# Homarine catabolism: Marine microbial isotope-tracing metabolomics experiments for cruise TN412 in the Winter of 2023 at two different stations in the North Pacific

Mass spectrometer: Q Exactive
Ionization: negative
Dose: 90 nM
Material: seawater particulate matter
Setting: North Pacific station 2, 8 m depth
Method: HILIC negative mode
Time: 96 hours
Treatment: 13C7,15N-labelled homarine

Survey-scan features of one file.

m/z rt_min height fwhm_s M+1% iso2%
61.987 1.40 2.0e6 5 - -
249.186 1.40 6.0e5 11 - -
109.040 1.42 2.2e6 27 - -
247.170 1.45 3.1e6 11 18 2
317.212 1.45 1.4e6 13 22 -
267.197 1.49 1.8e6 14 17 3
331.192 1.49 1.6e6 14 24 -
105.045 1.49 1.0e6 4 - -
289.181 1.49 7.3e5 10 22 -
333.208 1.51 2.7e6 15 22 -
291.197 1.51 1.1e6 12 22 -
199.170 1.51 1.1e6 10 15 -
265.181 1.51 1.0e6 12 - -
269.213 1.51 1.0e6 12 18 -
337.239 1.51 6.6e5 15 27 -
261.150 1.53 1.2e6 9 19 -
347.187 1.53 7.0e5 21 26 -
82.040 1.54 1.4e6 6 5 13
223.020 1.56 1.1e6 7 - -
105.045 1.56 9.3e5 6 - -
263.166 1.59 1.8e6 12 17 -
171.138 1.59 6.0e5 9 11 -
209.095 1.62 6.2e5 7 10 -
349.202 1.64 9.9e5 19 29 -
61.987 1.65 2.1e6 17 - -
165.091 1.65 1.0e6 7 13 -
194.043 1.65 6.3e5 11 - -
157.123 1.67 1.8e6 7 10 -
279.160 1.68 8.9e5 12 - -
120.056 1.73 1.0e6 18 - -
105.045 1.73 1.0e6 7 - -
130.040 1.73 9.0e5 34 - -
118.040 1.74 6.5e5 42 - -
351.218 1.76 6.2e5 17 - -
82.040 1.78 1.8e6 25 3 -
143.107 1.78 9.9e5 12 10 -
105.045 1.79 9.3e5 22 - -
123.055 1.79 6.6e5 21 - -
110.035 1.79 5.9e5 105 - -
159.084 1.81 9.5e5 9 12 -
61.987 1.87 2.0e6 11 - -
83.024 1.93 3.1e6 88 - -
81.045 1.93 1.3e6 32 - -
121.051 1.93 1.0e6 32 - -
66.009 1.93 8.8e5 6 - -
111.055 1.93 5.9e5 32 - -
207.012 1.98 2.2e6 7 9 5
61.987 2.09 2.0e6 8 - -
132.056 2.18 1.4e6 20 - -
61.987 2.19 2.0e6 5 - -
115.075 2.21 1.4e6 5 7 -
91.021 2.22 2.4e6 5 - -
100.985 2.22 1.1e6 5 - -
81.045 2.27 8.2e5 22 - -
183.102 2.28 1.6e6 4 11 -
155.071 2.28 1.4e6 4 - -
233.103 2.35 6.9e5 6 12 -
100.985 2.38 1.2e6 36 - -
94.979 2.45 7.3e5 7 - -
61.987 2.61 2.0e6 6 - -
61.987 2.67 2.1e6 5 - -
105.045 2.73 8.9e5 39 - -
82.040 2.75 1.4e6 15 - -
120.056 2.75 9.2e5 48 - -
130.040 2.75 7.5e5 14 - -
61.987 2.79 2.0e6 8 - -
81.045 2.88 8.8e5 38 - -
82.029 2.88 7.1e5 17 - -
100.985 2.96 9.0e5 17 - -
91.029 3.01 2.7e6 73 - -
132.056 3.01 2.0e6 74 - -
121.051 3.01 1.1e6 62 - -
105.045 3.01 9.8e5 26 - -
130.040 3.01 9.4e5 23 8 -
131.035 3.01 8.6e5 19 - -
82.029 3.01 7.4e5 16 - -
61.987 3.14 2.1e6 23 - -
100.985 3.33 8.5e5 13 - -
61.987 3.37 2.1e6 4 - -
105.045 3.45 1.1e6 38 - -
81.045 3.45 9.3e5 36 - -
130.040 3.45 8.8e5 17 - -
148.051 3.45 7.5e5 74 - -
82.029 3.45 7.2e5 12 - -
61.987 3.50 2.1e6 6 - -
118.040 3.54 7.1e5 58 7 -
109.040 3.56 2.6e6 200 - -
82.040 3.56 1.7e6 65 - -
120.056 3.56 1.3e6 56 - -
118.040 3.62 6.3e5 43 - -
100.985 3.66 7.8e5 31 - -
81.045 3.69 8.7e5 7 5 -
196.910 3.71 6.5e5 12 - -
122.967 3.79 1.1e6 62 - -
61.987 3.91 2.3e6 31 - -
248.973 4.03 2.0e7 503 - -
82.040 4.03 1.3e6 5 - -
81.045 4.06 7.8e5 15 - -
105.045 4.17 8.8e5 25 - -
61.987 4.27 2.3e6 16 - -
82.029 4.27 6.9e5 53 - -
105.045 4.35 8.2e5 10 - -
61.987 4.46 2.6e6 26 - -
82.040 4.46 1.7e6 16 - -
121.051 4.46 1.5e6 37 7 -
105.045 4.46 9.7e5 16 - -
100.984 4.46 8.0e5 59 - -
82.040 4.61 1.6e6 5 - -
130.040 4.66 9.1e5 72 8 7
61.987 4.78 2.2e6 4 - -
82.029 4.78 6.7e5 43 7 -
122.967 4.81 8.3e5 19 - -
91.029 4.87 2.4e6 124 - -
65.013 4.87 1.9e6 113 - -
82.040 4.87 1.5e6 28 - -
105.045 4.87 9.5e5 20 - -
81.045 4.87 8.8e5 45 6 -
118.040 4.87 7.2e5 37 6 -
81.045 4.93 6.7e5 4 8 -
118.040 4.98 5.9e5 9 - -
81.045 5.02 8.2e5 7 - -
122.967 5.07 6.7e5 86 - -
134.046 5.16 1.8e6 30 - -
120.056 5.25 1.2e6 89 - -
132.056 5.27 1.9e6 91 - -
105.045 5.27 9.6e5 24 - -
118.040 5.27 7.4e5 17 - -
120.056 5.38 1.1e6 33 - -
130.040 5.38 7.2e5 7 - -
92.024 5.41 1.3e6 99 - -
81.045 5.41 8.8e5 23 - -
118.040 5.41 6.1e5 5 8 -
82.040 5.42 1.6e6 22 - -
82.029 5.42 8.3e5 23 - -
82.040 5.53 1.4e6 19 - -
81.045 5.53 7.4e5 18 - -
132.056 5.62 1.4e6 6 - -
118.040 5.62 6.1e5 13 - -
132.056 5.83 1.3e6 10 - -
130.040 5.83 8.1e5 28 - -
81.045 5.85 7.6e5 6 - -
146.965 5.89 1.3e6 19 - -
61.987 5.91 5.7e7 15 0 1
209.949 5.91 9.1e5 7 12 13
132.056 5.94 1.5e6 8 - -
92.024 5.94 1.1e6 38 - -
130.040 5.94 8.5e5 18 - -
81.045 5.99 7.9e5 40 - -
82.029 6.09 6.9e5 28 - -
82.040 6.11 1.4e6 14 - -
132.056 6.11 1.3e6 15 - -
71.013 6.14 1.3e6 32 - -
61.987 6.26 3.6e6 10 - -
132.056 6.40 1.6e6 44 - -
105.045 6.40 8.6e5 26 - -
121.051 6.40 8.4e5 27 - -
130.040 6.40 8.3e5 25 - -
118.040 6.40 6.0e5 36 5 -
61.987 6.41 3.1e6 28 - -
82.040 6.48 1.2e6 56 4 -
111.019 6.49 6.5e5 24 8 -
81.045 6.60 6.0e5 16 - -
164.071 6.69 9.0e5 18 - -
121.051 6.83 6.8e5 10 - -
61.987 6.95 2.5e6 9 - -
91.029 7.06 1.5e6 4 - -
61.987 7.09 2.5e6 10 - -
118.040 7.09 5.7e5 38 - -
89.023 7.10 4.0e6 29 - -
82.040 7.12 1.0e6 6 - -
82.029 7.12 7.0e5 36 - -
106.040 7.32 2.5e7 5 6 3
107.035 7.32 1.6e7 4 4 -
61.987 7.32 6.2e6 8 - -
109.040 7.32 5.6e6 4 5 -
83.024 7.32 4.9e6 10 3 -
132.056 7.32 4.9e6 4 8 3
121.051 7.32 4.6e6 4 5 25
82.040 7.32 3.9e6 4 3 -
145.051 7.32 3.8e6 4 7 4
91.029 7.32 3.4e6 6 6 -
131.035 7.32 2.6e6 4 5 20
134.035 7.32 2.5e6 4 6 -
133.051 7.32 2.4e6 4 6 16
66.009 7.32 2.3e6 4 - -
118.040 7.32 2.3e6 3 8 -
120.056 7.32 2.2e6 4 8 10
148.051 7.32 2.1e6 4 6 -
163.062 7.32 1.9e6 4 9 -
136.051 7.32 1.7e6 4 8 -
122.035 7.32 1.7e6 3 - -
171.067 7.32 1.5e6 4 8 -
157.051 7.32 1.5e6 4 9 -
175.062 7.32 1.5e6 4 9 -
92.024 7.32 1.5e6 58 - -
81.045 7.32 1.4e6 13 - -
147.067 7.32 1.4e6 4 7 6
159.067 7.32 1.4e6 4 7 -
90.009 7.32 1.4e6 4 - -
105.045 7.32 1.4e6 53 - -
130.040 7.32 1.4e6 6 8 10
122.967 7.32 1.4e6 4 - -
135.067 7.32 1.3e6 4 - -
68.013 7.32 1.2e6 14 - -
150.066 7.32 1.2e6 4 8 -
162.959 7.32 1.2e6 4 - -
188.939 7.32 1.1e6 4 - -
100.985 7.32 1.0e6 6 - -
186.078 7.32 1.0e6 4 10 -
124.051 7.32 9.5e5 4 - -
95.024 7.32 9.4e5 4 - -
108.019 7.32 9.4e5 4 - -
202.073 7.32 9.0e5 4 - -
177.078 7.32 8.8e5 4 - -
108.056 7.32 8.7e5 4 - -
173.083 7.32 8.1e5 4 - -
146.071 7.32 7.9e5 4 - -
149.046 7.32 7.7e5 4 - -
162.067 7.32 7.7e5 4 - -
179.057 7.32 7.6e5 5 - -
189.078 7.32 7.5e5 4 9 -
160.062 7.32 7.4e5 4 - -
138.066 7.32 6.9e5 5 - -
134.071 7.32 6.8e5 4 - -
200.094 7.32 6.7e5 4 - -
161.046 7.32 6.6e5 4 - -
225.089 7.32 6.5e5 4 - -
172.062 7.32 6.4e5 4 - -
110.035 7.32 6.2e5 14 - -
198.078 7.32 5.8e5 4 - -
121.040 7.32 5.8e5 4 - -
61.987 7.35 2.4e6 5 - -
166.054 7.39 1.6e6 492 - -
91.029 7.47 1.5e6 11 - -
159.029 7.47 9.2e5 26 8 -
130.086 7.68 1.2e6 14 9 -
107.035 7.79 5.9e6 4 4 -
61.987 7.79 2.7e6 29 - -
132.056 7.79 1.9e6 30 - -
121.051 7.79 1.8e6 4 8 -
91.029 7.79 1.6e6 14 - -
82.040 7.79 1.3e6 13 - -
66.009 7.79 8.5e5 4 - -
118.040 7.79 8.2e5 6 8 -
82.029 7.88 5.8e5 11 - -
92.024 7.97 8.6e5 24 - -
91.029 7.99 1.7e6 22 - -
81.045 7.99 6.8e5 19 - -
61.987 8.06 2.2e6 11 - -
130.086 8.07 7.3e5 9 6 -
61.987 8.14 2.3e6 19 - -
91.029 8.27 1.5e6 4 - -
128.034 8.32 2.4e6 14 - -
124.990 8.33 3.6e7 24 2 5
94.980 8.33 4.7e6 81 - -
91.029 8.33 1.4e6 7 - -
79.956 8.33 9.7e5 20 - -
272.972 8.33 7.1e5 21 - -
106.980 8.33 6.9e5 24 - -
92.024 8.47 8.0e5 5 - -
91.029 8.53 1.7e6 10 - -
132.056 8.53 1.6e6 11 - -
82.040 8.53 8.1e5 17 - -
121.051 8.53 7.2e5 14 - -
61.987 8.56 2.0e6 11 - -
82.029 8.69 8.7e5 17 - -
105.045 8.69 8.2e5 31 - -
65.013 8.70 1.4e6 56 3 -
92.024 8.70 1.3e6 69 - -
68.013 8.70 9.1e5 7 - -
81.045 8.70 8.1e5 30 - -
61.987 8.81 2.1e6 16 - -
105.045 8.81 6.3e5 6 - -
107.035 8.87 6.7e6 4 4 -
132.056 8.87 3.5e6 4 6 2
91.029 8.87 2.6e6 46 - -
61.987 8.87 2.3e6 6 - -
145.051 8.87 2.0e6 4 8 -
121.051 8.87 1.9e6 4 6 -
82.040 8.87 1.6e6 13 - -
120.056 8.87 1.5e6 5 - -
131.035 8.87 1.4e6 4 8 19
148.051 8.87 1.3e6 4 6 -
118.040 8.87 1.2e6 4 6 -
133.051 8.87 1.2e6 4 5 26
105.045 8.87 1.1e6 8 - -
66.009 8.87 1.1e6 4 - -
136.051 8.87 1.1e6 15 - -
134.035 8.87 1.0e6 6 7 -
130.040 8.87 1.0e6 23 7 10
157.051 8.87 1.0e6 4 7 -
163.062 8.87 9.8e5 10 7 -
171.067 8.87 9.6e5 5 - -
159.067 8.87 8.9e5 4 9 -
81.045 8.87 8.8e5 9 5 -
147.067 8.87 7.9e5 4 - -
122.035 8.87 7.7e5 11 - -
90.009 8.87 7.5e5 4 - -
175.062 8.87 6.7e5 4 - -
162.067 8.87 6.0e5 4 - -
95.024 8.87 6.0e5 5 - -
75.008 8.93 6.6e5 7 - -
61.987 8.99 2.1e6 7 - -
61.987 9.12 2.5e6 5 - -
100.985 9.12 6.1e5 76 - -
61.987 9.18 2.4e6 14 - -
120.056 9.18 9.9e5 32 - -
74.993 9.25 6.3e5 29 - -
65.013 9.28 1.5e6 62 - -
81.045 9.28 7.0e5 20 - -
82.029 9.35 6.4e5 19 - -
262.739 9.47 8.4e5 15 - -
264.737 9.49 9.3e5 15 17 36
78.918 9.55 3.6e7 21 - -
142.916 9.55 3.3e6 25 - -
80.916 9.56 4.3e7 21 - -
155.001 9.56 7.1e6 11 3 5
140.918 9.56 3.3e6 25 - -
62.996 9.58 4.4e6 633 - -
180.826 9.61 1.2e6 27 - -
184.822 9.61 1.1e6 28 - -
182.824 9.63 2.4e6 27 - -
304.681 9.66 7.3e5 36 46 -
132.056 9.69 2.4e6 12 - -
91.029 9.69 1.8e6 27 - -
121.051 9.69 1.6e6 4 - -
120.056 9.69 1.1e6 17 - -
82.040 9.69 9.4e5 28 - -
105.045 9.69 9.4e5 41 - -
118.040 9.69 9.1e5 10 - -
134.035 9.69 7.8e5 13 - -
90.009 9.69 7.4e5 4 - -
61.987 9.81 1.2e6 4 - -
74.993 9.94 9.1e5 44 - -
61.987 9.95 1.3e6 20 - -
91.029 9.98 1.4e6 21 - -
152.995 10.14 9.6e5 9 5 -
74.993 10.14 8.4e5 9 - -
96.969 10.21 6.1e5 6 - -
74.993 10.26 7.2e5 23 - -
134.894 10.27 6.9e5 23 - -
96.969 10.30 8.2e5 5 - -
197.808 10.33 6.7e5 4 - -
61.987 10.35 8.2e5 14 - -
155.001 10.36 1.3e7 27 3 5
244.083 10.38 7.2e5 11 11 -
120.056 10.39 6.4e5 38 - -
109.040 10.48 1.6e6 29 - -
91.029 10.48 1.2e6 23 - -
177.040 10.51 2.8e6 14 6 1
87.008 10.53 6.7e5 14 - -
131.889 10.53 6.5e5 8 - -
197.808 10.57 1.2e6 5 - -
160.841 10.57 1.1e6 4 - -
195.810 10.57 1.1e6 4 - -
162.838 10.57 9.8e5 4 - -
91.029 10.57 9.0e5 18 - -
199.805 10.57 6.0e5 5 - -
129.892 10.66 7.9e5 15 - -
131.889 10.71 8.1e5 14 - -
61.987 10.77 1.2e6 14 - -
253.093 10.80 1.1e6 12 13 4
289.070 10.83 6.5e6 12 10 31
160.841 10.88 6.3e5 4 - -
217.048 10.93 7.9e5 13 8 35
154.017 10.96 1.5e6 13 3 -
92.927 11.06 3.5e6 41 - -
94.924 11.06 2.4e6 41 - -
167.012 11.06 5.7e5 23 - -
245.043 11.08 1.3e7 9 8 2
135.029 11.08 3.6e6 9 6 -
160.841 11.08 7.2e5 5 - -
162.838 11.08 6.7e5 5 - -
338.966 11.11 6.1e5 11 17 77
70.945 11.25 1.3e6 16 - -
72.942 11.26 1.1e6 17 - -
61.987 11.28 6.8e6 25 - -
110.925 11.31 8.0e5 43 13 76
146.866 11.32 7.6e5 42 - -
144.869 11.32 7.1e5 45 - -
130.888 11.34 1.0e7 11 11 41
128.891 11.34 8.7e6 12 12 -
96.969 11.34 3.8e6 44 1 43
134.883 11.34 7.2e5 10 - -
155.910 11.36 6.9e5 6 15 78
215.032 11.37 4.4e6 16 6 32
170.833 11.39 8.7e5 7 - -
134.894 11.39 6.5e5 7 - -
92.024 11.40 6.8e5 18 - -
318.096 11.62 1.5e6 11 9 3
197.022 11.62 5.9e5 11 - -
171.006 11.65 2.2e6 11 4 -
71.013 11.68 8.9e5 15 - -
124.006 11.70 1.1e7 11 2 5
76.969 11.71 1.3e6 16 - -
94.979 11.73 8.6e6 16 - -
172.957 11.73 8.9e5 10 - -
115.003 11.73 8.3e5 11 5 -
128.032 11.74 6.6e5 10 - -
83.024 11.76 1.8e6 49 - -
